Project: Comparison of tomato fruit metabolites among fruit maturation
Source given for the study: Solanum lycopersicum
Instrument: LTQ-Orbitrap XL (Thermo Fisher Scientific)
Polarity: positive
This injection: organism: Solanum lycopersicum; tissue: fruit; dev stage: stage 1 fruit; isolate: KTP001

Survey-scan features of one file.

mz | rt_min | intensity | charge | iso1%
223.972 | 0.85 | 2.2e5 | - | -
116.034 | 0.85 | 1.1e5 | - | -
578.230 | 0.85 | 8.5e4 | - | -
327.103 | 0.87 | 2.2e5 | - | -
105.068 | 0.87 | 1.6e5 | - | -
577.930 | 0.87 | 1.6e5 | - | -
190.046 | 0.87 | 1.5e5 | - | -
190.054 | 0.87 | 1.4e5 | - | -
190.070 | 0.87 | 1.4e5 | - | -
190.075 | 0.87 | 1.4e5 | - | -
190.029 | 0.87 | 9.9e4 | - | -
578.070 | 0.87 | 9.3e4 | - | -
198.505 | 0.87 | 8.1e4 | - | -
199.214 | 0.87 | 7.9e4 | - | -
797.181 | 0.87 | 6.6e4 | - | -
335.804 | 0.87 | 5.6e4 | - | -
199.309 | 0.87 | 5.1e4 | - | -
199.272 | 0.87 | 5.0e4 | - | -
190.015 | 0.87 | 4.1e4 | - | -
192.055 | 0.90 | 1.8e5 | - | -
129.066 | 0.90 | 1.7e5 | - | -
490.177 | 0.90 | 1.3e5 | - | -
176.103 | 0.90 | 1.3e5 | - | -
190.078 | 0.90 | 1.2e5 | - | -
249.037 | 0.90 | 1.1e5 | - | -
546.597 | 0.90 | 9.7e4 | - | -
577.996 | 0.90 | 8.5e4 | - | -
578.006 | 0.90 | 7.2e4 | - | -
578.095 | 0.90 | 7.2e4 | - | -
190.094 | 0.90 | 6.9e4 | - | -
190.102 | 0.90 | 3.9e4 | - | -
161.092 | 0.92 | 2.5e5 | - | -
134.081 | 0.92 | 2.4e5 | - | -
476.161 | 0.92 | 2.2e5 | - | -
204.087 | 0.92 | 2.0e5 | - | -
191.103 | 0.92 | 1.9e5 | - | -
160.097 | 0.92 | 1.8e5 | - | -
263.016 | 0.92 | 1.7e5 | - | -
114.091 | 0.92 | 1.6e5 | - | -
327.098 | 0.92 | 1.3e5 | - | -
276.119 | 0.92 | 1.3e5 | - | -
144.066 | 0.92 | 1.2e5 | - | -
577.985 | 0.92 | 1.2e5 | - | -
260.053 | 0.92 | 1.1e5 | - | -
307.043 | 0.92 | 9.9e4 | - | -
351.069 | 0.92 | 8.5e4 | - | -
190.027 | 0.92 | 7.7e4 | - | -
578.104 | 0.92 | 7.7e4 | - | -
577.960 | 0.92 | 6.8e4 | - | -
794.006 | 0.92 | 6.1e4 | - | -
578.122 | 0.92 | 4.9e4 | - | -
198.496 | 0.92 | 4.7e4 | - | -
504.195 | 0.92 | 3.6e4 | - | -
190.124 | 0.92 | 3.5e4 | - | -
199.296 | 0.94 | 2.4e5 | - | -
177.039 | 0.94 | 2.3e5 | - | -
175.108 | 0.94 | 2.3e5 | - | -
101.071 | 0.94 | 2.3e5 | - | -
289.092 | 0.94 | 1.7e5 | - | -
578.049 | 0.94 | 1.6e5 | - | -
162.076 | 0.94 | 1.5e5 | - | -
348.070 | 0.94 | 1.4e5 | - | -
190.073 | 0.94 | 1.2e5 | - | -
578.028 | 0.94 | 1.2e5 | - | -
578.169 | 0.94 | 1.1e5 | - | -
223.118 | 0.94 | 9.8e4 | - | -
119.016 | 0.94 | 9.3e4 | - | -
119.083 | 0.94 | 9.2e4 | - | -
159.051 | 0.94 | 8.8e4 | - | -
152.071 | 0.94 | 8.4e4 | - | -
190.032 | 0.94 | 8.1e4 | - | -
198.500 | 0.94 | 8.1e4 | - | -
578.263 | 0.94 | 7.0e4 | - | -
475.177 | 0.94 | 6.9e4 | - | -
168.066 | 0.94 | 6.8e4 | - | -
296.097 | 0.94 | 6.3e4 | - | -
199.377 | 0.94 | 6.2e4 | - | -
198.508 | 0.94 | 4.7e4 | - | -
122.027 | 0.94 | 4.7e4 | - | -
129.018 | 0.96 | 1.9e5 | - | -
121.065 | 0.96 | 1.9e5 | - | -
577.968 | 0.96 | 1.6e5 | - | -
190.050 | 0.96 | 1.4e5 | - | -
374.108 | 0.96 | 1.4e5 | - | -
119.049 | 0.96 | 1.1e5 | - | -
577.937 | 0.96 | 9.7e4 | - | -
195.087 | 0.96 | 9.3e4 | - | -
457.077 | 0.96 | 9.2e4 | - | -
472.246 | 0.96 | 8.1e4 | - | -
109.028 | 0.96 | 7.3e4 | - | -
326.072 | 0.96 | 7.2e4 | - | -
577.720 | 0.96 | 6.6e4 | - | -
658.187 | 0.96 | 6.5e4 | - | -
346.957 | 0.96 | 5.8e4 | - | -
680.033 | 0.96 | 5.6e4 | - | -
199.312 | 0.96 | 5.6e4 | - | -
271.081 | 0.96 | 5.1e4 | - | -
335.812 | 0.96 | 4.2e4 | - | -
199.276 | 0.96 | 4.0e4 | - | -
190.106 | 0.96 | 3.6e4 | - | -
199.298 | 0.98 | 2.0e5 | - | -
327.083 | 0.98 | 1.8e5 | - | -
148.073 | 0.98 | 1.6e5 | - | -
578.198 | 0.98 | 1.3e5 | - | -
407.031 | 0.98 | 1.2e5 | - | -
123.044 | 0.98 | 1.1e5 | - | -
578.110 | 0.98 | 1.0e5 | - | -
578.145 | 0.98 | 9.9e4 | - | -
524.197 | 0.98 | 9.8e4 | - | -
498.929 | 1.00 | 1.4e5 | - | -
690.956 | 1.00 | 1.1e5 | - | -
138.091 | 1.00 | 8.9e4 | - | -
577.916 | 1.00 | 8.8e4 | - | -
577.863 | 1.00 | 7.1e4 | - | -
599.058 | 1.00 | 6.8e4 | - | -
131.047 | 1.00 | 6.4e4 | - | -
230.996 | 1.02 | 1.9e5 | - | -
277.032 | 1.02 | 9.8e4 | - | -
577.850 | 1.02 | 7.5e4 | 3 | 106
803.090 | 1.02 | 7.2e4 | - | -
282.087 | 1.02 | 5.1e4 | - | -
841.046 | 1.02 | 4.1e4 | - | -
135.048 | 1.04 | 8.4e4 | - | -
557.120 | 1.04 | 7.3e4 | - | -
444.986 | 1.04 | 6.1e4 | - | -
307.102 | 1.04 | 3.6e4 | - | -
474.218 | 1.06 | 1.9e5 | 1 | 19
146.081 | 1.06 | 1.4e5 | - | -
176.092 | 1.06 | 1.4e5 | - | -
575.131 | 1.06 | 1.1e5 | 1 | 26
324.129 | 1.06 | 1.1e5 | - | -
577.736 | 1.06 | 9.2e4 | - | -
335.074 | 1.06 | 5.2e4 | - | -
214.011 | 1.06 | 4.5e4 | - | -
304.150 | 1.06 | 4.5e4 | - | -
110.071 | 1.06 | 3.8e4 | - | -
477.164 | 1.06 | 3.2e4 | - | -
552.177 | 1.08 | 3.8e4 | - | -
192.055 | 1.10 | 6.4e4 | - | -
133.099 | 1.10 | 4.7e4 | - | -
132.094 | 1.10 | 4.0e4 | - | -
181.071 | 1.10 | 3.8e4 | - | -
625.276 | 1.10 | 3.5e4 | - | -
343.123 | 1.12 | 2.3e5 | 1 | 12
132.107 | 1.12 | 7.0e4 | - | -
619.044 | 1.12 | 6.2e4 | - | -
603.072 | 1.12 | 5.8e4 | - | -
259.081 | 1.12 | 5.7e4 | - | -
577.804 | 1.12 | 5.3e4 | - | -
302.039 | 1.12 | 5.3e4 | - | -
132.095 | 1.12 | 4.7e4 | - | -
591.108 | 1.12 | 3.4e4 | - | -
382.029 | 1.12 | 3.1e4 | - | -
195.088 | 1.14 | 2.0e5 | 1 | 12
427.017 | 1.14 | 1.5e5 | - | -
327.106 | 1.14 | 9.5e4 | - | -
296.058 | 1.14 | 5.3e4 | - | -
164.063 | 1.14 | 5.2e4 | - | -
230.985 | 1.14 | 4.4e4 | - | -
210.941 | 1.14 | 3.9e4 | - | -
206.026 | 1.14 | 3.1e4 | - | -
199.298 | 1.16 | 1.0e5 | - | -
282.021 | 1.16 | 5.1e4 | - | -
810.415 | 1.16 | 4.3e4 | 2 | 126
226.011 | 1.16 | 4.2e4 | - | -
428.037 | 1.16 | 3.3e4 | - | -
369.011 | 1.18 | 6.9e4 | - | -
337.062 | 1.18 | 6.8e4 | - | -
290.076 | 1.18 | 3.3e4 | - | -
397.056 | 1.19 | 7.8e4 | - | -
607.081 | 1.19 | 5.2e4 | - | -
351.014 | 1.19 | 5.1e4 | - | -
204.123 | 1.19 | 4.3e4 | - | -
339.050 | 1.19 | 4.1e4 | - | -
175.060 | 1.19 | 3.7e4 | - | -
215.128 | 1.19 | 3.5e4 | - | -
471.083 | 1.19 | 3.5e4 | - | -
340.124 | 1.21 | 2.1e5 | - | -
214.995 | 1.21 | 4.7e4 | - | -
322.113 | 1.21 | 4.0e4 | - | -
141.018 | 1.24 | 2.4e5 | - | -
126.055 | 1.24 | 6.8e4 | - | -
578.312 | 1.24 | 6.7e4 | - | -
141.959 | 1.24 | 5.8e4 | - | -
201.112 | 1.24 | 4.2e4 | - | -
578.268 | 1.24 | 4.1e4 | - | -
197.117 | 1.24 | 3.3e4 | - | -
153.091 | 1.24 | 3.3e4 | - | -
578.184 | 1.26 | 5.0e4 | - | -
284.018 | 1.26 | 4.7e4 | - | -
662.213 | 1.26 | 4.7e4 | - | -
578.366 | 1.26 | 3.7e4 | - | -
578.240 | 1.26 | 3.5e4 | - | -
107.070 | 1.26 | 3.1e4 | - | -
238.092 | 1.28 | 1.1e5 | - | -
112.051 | 1.28 | 1.0e5 | - | -
578.248 | 1.28 | 8.5e4 | - | -
578.262 | 1.28 | 7.0e4 | - | -
168.066 | 1.28 | 6.5e4 | - | -
123.055 | 1.28 | 6.3e4 | - | -
